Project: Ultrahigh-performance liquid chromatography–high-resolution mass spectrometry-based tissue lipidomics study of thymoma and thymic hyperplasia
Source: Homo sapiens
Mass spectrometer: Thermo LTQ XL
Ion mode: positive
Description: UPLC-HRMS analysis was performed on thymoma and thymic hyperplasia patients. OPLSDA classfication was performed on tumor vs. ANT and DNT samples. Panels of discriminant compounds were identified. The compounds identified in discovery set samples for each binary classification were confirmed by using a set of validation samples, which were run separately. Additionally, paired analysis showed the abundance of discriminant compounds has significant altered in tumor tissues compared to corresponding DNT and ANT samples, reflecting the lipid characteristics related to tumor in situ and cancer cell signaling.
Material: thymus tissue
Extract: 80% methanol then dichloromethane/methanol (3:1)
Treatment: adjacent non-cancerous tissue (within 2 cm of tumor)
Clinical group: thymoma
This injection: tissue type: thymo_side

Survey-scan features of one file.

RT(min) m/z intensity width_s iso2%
9.02 760.924 4.1e3 7 -
9.02 707.576 3.6e3 18 -
9.02 760.986 3.4e3 10 -
9.02 796.065 3.3e3 6 -
9.02 761.109 3.3e3 9 -
9.02 761.223 3.3e3 6 -
9.02 760.251 3.2e3 12 -
9.03 760.552 7.0e4 16 15
9.03 760.622 6.2e4 16 16
9.03 760.494 1.5e4 13 -
9.03 760.743 9.2e3 16 -
9.03 761.465 8.6e3 14 -
9.03 198.712 5.5e3 15 -
9.03 760.981 5.0e3 9 -
9.03 1004.772 3.6e3 37 -
9.03 890.602 3.5e3 10 -
9.03 760.196 3.3e3 10 -
9.05 761.648 1.2e4 15 -
9.05 283.741 1.1e4 25 -
9.05 760.727 1.0e4 17 -
9.05 760.469 9.0e3 10 -
9.05 832.579 6.7e3 14 -
9.05 196.815 4.8e3 8 -
9.05 760.280 4.6e3 12 -
9.05 760.933 4.2e3 13 -
9.05 794.568 3.8e3 10 -
9.05 980.774 3.7e3 13 -
9.07 836.613 5.8e4 14 12
9.07 706.573 1.2e4 13 -
9.07 760.750 8.0e3 13 -
9.07 734.608 6.5e3 7 -
9.07 760.359 6.2e3 14 -
9.07 760.807 5.4e3 19 -
9.07 760.237 3.7e3 9 -
9.07 761.764 3.4e3 7 -
9.08 760.532 2.2e4 5 -
9.08 760.477 1.4e4 6 -
9.08 783.634 1.1e4 20 -
9.08 636.544 9.3e3 10 -
9.08 760.382 5.2e3 16 -
9.10 991.797 5.1e3 29 -
9.10 760.453 4.0e3 9 -
9.10 613.177 3.7e3 7 -
9.10 760.224 3.4e3 15 -
9.12 810.639 1.2e4 12 -
9.12 812.624 7.2e3 6 -
9.13 811.635 6.2e3 12 -
9.13 759.579 4.6e3 14 -
9.15 758.625 3.4e4 17 -
9.15 786.576 1.2e4 8 -
9.15 796.618 4.5e3 18 -
9.17 550.553 3.8e3 15 -
9.17 639.493 3.3e3 15 -
9.18 710.516 4.4e3 42 -
9.18 702.541 3.7e3 12 -
9.18 143.081 3.4e3 19 -
9.20 608.523 1.3e4 16 -
9.22 636.554 1.1e4 13 -
9.24 746.568 1.7e4 16 -
9.24 794.817 3.5e3 17 -
9.24 1007.792 3.4e3 11 -
9.25 810.648 5.2e3 20 -
9.25 569.568 3.3e3 16 -
9.27 962.761 1.1e4 31 -
9.29 198.707 3.5e3 9 -
9.29 782.603 3.3e3 19 -
9.31 988.777 1.3e4 46 -
9.31 758.603 7.6e3 16 -
9.31 196.816 6.5e3 4 -
9.31 109.075 6.3e3 22 -
9.31 986.761 3.5e3 23 -
9.32 566.548 4.3e3 16 -
9.34 708.510 5.1e4 54 -
9.34 600.517 3.8e3 48 -
9.36 760.559 7.4e3 5 -
9.38 265.008 6.7e3 16 -
9.38 550.626 5.7e3 42 -
9.43 582.591 9.0e3 15 -
9.45 946.767 7.2e3 60 -
9.45 537.532 6.6e3 12 -
9.45 786.398 5.5e3 13 -
9.45 786.429 5.2e3 15 -
9.47 786.526 2.0e4 11 -
9.47 874.570 5.4e3 13 -
9.47 197.153 3.6e3 26 -
9.47 946.594 3.6e3 18 -
9.48 787.689 6.1e3 16 -
9.48 961.750 5.5e3 56 -
9.48 786.857 4.4e3 6 -
9.48 786.352 3.9e3 16 -
9.50 786.633 6.6e4 14 -
9.50 786.560 5.8e4 7 11
9.50 812.613 3.7e4 17 14
9.50 787.634 3.2e4 13 -
9.50 786.649 3.0e4 12 14
9.50 692.520 6.2e3 16 -
9.50 787.720 5.2e3 18 -
9.50 786.918 4.0e3 13 -
9.52 902.566 2.0e4 13 14
9.52 196.817 1.0e4 14 -
